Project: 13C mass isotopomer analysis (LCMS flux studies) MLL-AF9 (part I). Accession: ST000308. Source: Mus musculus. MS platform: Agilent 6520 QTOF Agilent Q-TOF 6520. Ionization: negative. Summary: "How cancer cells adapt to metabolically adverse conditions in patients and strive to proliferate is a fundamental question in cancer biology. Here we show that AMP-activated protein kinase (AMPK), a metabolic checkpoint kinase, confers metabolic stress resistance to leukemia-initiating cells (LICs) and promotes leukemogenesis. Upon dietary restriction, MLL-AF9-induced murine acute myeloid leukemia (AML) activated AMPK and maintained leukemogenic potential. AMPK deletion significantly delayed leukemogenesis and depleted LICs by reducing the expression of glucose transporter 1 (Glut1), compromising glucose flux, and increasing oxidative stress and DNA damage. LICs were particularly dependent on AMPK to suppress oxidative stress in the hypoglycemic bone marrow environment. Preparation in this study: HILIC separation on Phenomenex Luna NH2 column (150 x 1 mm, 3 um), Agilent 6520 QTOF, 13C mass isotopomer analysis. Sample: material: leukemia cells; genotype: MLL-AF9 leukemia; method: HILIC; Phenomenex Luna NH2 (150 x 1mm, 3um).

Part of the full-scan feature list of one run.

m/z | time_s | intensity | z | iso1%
303.084 | 1002 | 4.3e3 | - | -
440.025 | 1002 | 1.9e3 | - | -
235.179 | 1002 | 1.3e3 | - | -
771.282 | 1003 | 3.8e3 | 1 | 38
384.033 | 1003 | 1.2e3 | - | -
249.034 | 1004 | 3.9e3 | - | -
136.890 | 1004 | 2.7e3 | - | -
366.063 | 1004 | 1.6e3 | - | -
420.009 | 1004 | 1.1e3 | - | -
309.009 | 1005 | 1.2e3 | - | -
210.930 | 1006 | 2.5e3 | - | -
246.061 | 1007 | 1.5e3 | - | -
274.054 | 1008 | 2.4e3 | - | -
423.094 | 1008 | 1.6e3 | - | -
143.106 | 1008 | 1.5e3 | - | -
198.951 | 1008 | 1.4e3 | - | -
345.091 | 1009 | 3.3e3 | - | -
261.059 | 1009 | 1.8e3 | - | -
331.103 | 1009 | 1.8e3 | - | -
327.030 | 1009 | 1.5e3 | - | -
246.057 | 1009 | 1.1e3 | - | -
330.085 | 1010 | 1.3e3 | - | -
262.055 | 1010 | 1.3e3 | - | -
360.141 | 1010 | 1.3e3 | - | -
248.043 | 1010 | 1.2e3 | - | -
444.132 | 1010 | 1.2e3 | - | -
314.904 | 1011 | 2.6e3 | 1 | 21
521.112 | 1011 | 1.6e3 | 1 | 51
389.122 | 1011 | 1.3e3 | - | -
527.279 | 1011 | 1.3e3 | - | -
319.086 | 1012 | 1.3e3 | - | -
488.268 | 1012 | 1.3e3 | - | -
146.867 | 1013 | 3.5e3 | - | -
529.288 | 1013 | 1.7e3 | - | -
781.329 | 1013 | 1.3e3 | 2 | 72
235.182 | 1013 | 1.3e3 | - | -
373.972 | 1014 | 1.4e3 | - | -
374.976 | 1015 | 1.9e3 | - | -
371.974 | 1015 | 1.4e3 | - | -
147.028 | 1016 | 4.1e3 | - | -
113.015 | 1016 | 3.8e3 | 1 | 16
192.959 | 1016 | 1.7e3 | - | -
195.031 | 1017 | 4.2e3 | 1 | 15
87.009 | 1017 | 2.4e3 | - | -
410.084 | 1017 | 2.3e3 | - | -
148.865 | 1017 | 1.4e3 | - | -
425.089 | 1018 | 3.1e3 | - | -
85.030 | 1018 | 2.8e3 | - | -
350.048 | 1018 | 2.4e3 | - | -
351.052 | 1018 | 2.3e3 | - | -
299.004 | 1018 | 2.2e3 | - | -
130.021 | 1018 | 1.8e3 | - | -
131.027 | 1018 | 1.3e3 | - | -
404.997 | 1018 | 1.2e3 | - | -
425.013 | 1019 | 1.7e3 | - | -
197.806 | 1019 | 1.5e3 | - | -
131.023 | 1019 | 1.2e3 | - | -
424.100 | 1020 | 1.1e3 | - | -
289.094 | 1021 | 1.2e3 | - | -
160.041 | 1023 | 2.8e3 | - | -
255.231 | 1023 | 2.3e3 | - | -
170.044 | 1024 | 3.9e3 | - | -
685.201 | 1024 | 1.8e3 | 1 | 32
250.027 | 1024 | 1.2e3 | - | -
324.022 | 1025 | 1.2e3 | - | -
444.236 | 1026 | 1.5e3 | - | -
472.248 | 1027 | 2.5e3 | - | -
488.272 | 1027 | 1.6e3 | - | -
330.079 | 1027 | 1.6e3 | - | -
372.134 | 1027 | 1.5e3 | - | -
422.094 | 1028 | 2.3e3 | - | -
189.039 | 1029 | 1.7e3 | - | -
198.952 | 1029 | 1.6e3 | - | -
333.916 | 1029 | 1.2e3 | - | -
131.033 | 1030 | 2.4e3 | - | -
519.261 | 1031 | 1.3e3 | - | -
261.054 | 1033 | 1.6e3 | 1 | 30
488.265 | 1034 | 1.6e3 | - | -
983.062 | 1034 | 1.3e3 | - | -
308.073 | 1034 | 1.2e3 | - | -
347.086 | 1035 | 1.8e3 | - | -
234.921 | 1036 | 1.1e3 | - | -
271.156 | 1037 | 2.6e3 | - | -
581.034 | 1037 | 1.9e3 | 1 | 40
248.044 | 1037 | 1.7e3 | - | -
358.155 | 1037 | 1.7e3 | - | -
423.094 | 1038 | 1.6e3 | - | -
173.955 | 1038 | 1.3e3 | - | -
970.473 | 1038 | 1.3e3 | - | -
484.727 | 1038 | 1.2e3 | - | -
620.019 | 1039 | 2.5e3 | - | -
289.092 | 1039 | 1.5e3 | - | -
531.281 | 1039 | 1.3e3 | - | -
484.734 | 1039 | 1.2e3 | - | -
297.009 | 1040 | 1.6e3 | - | -
499.279 | 1040 | 1.2e3 | - | -
307.076 | 1041 | 1.8e3 | - | -
261.057 | 1041 | 1.6e3 | - | -
417.182 | 1041 | 1.2e3 | - | -
390.128 | 1042 | 1.4e3 | - | -
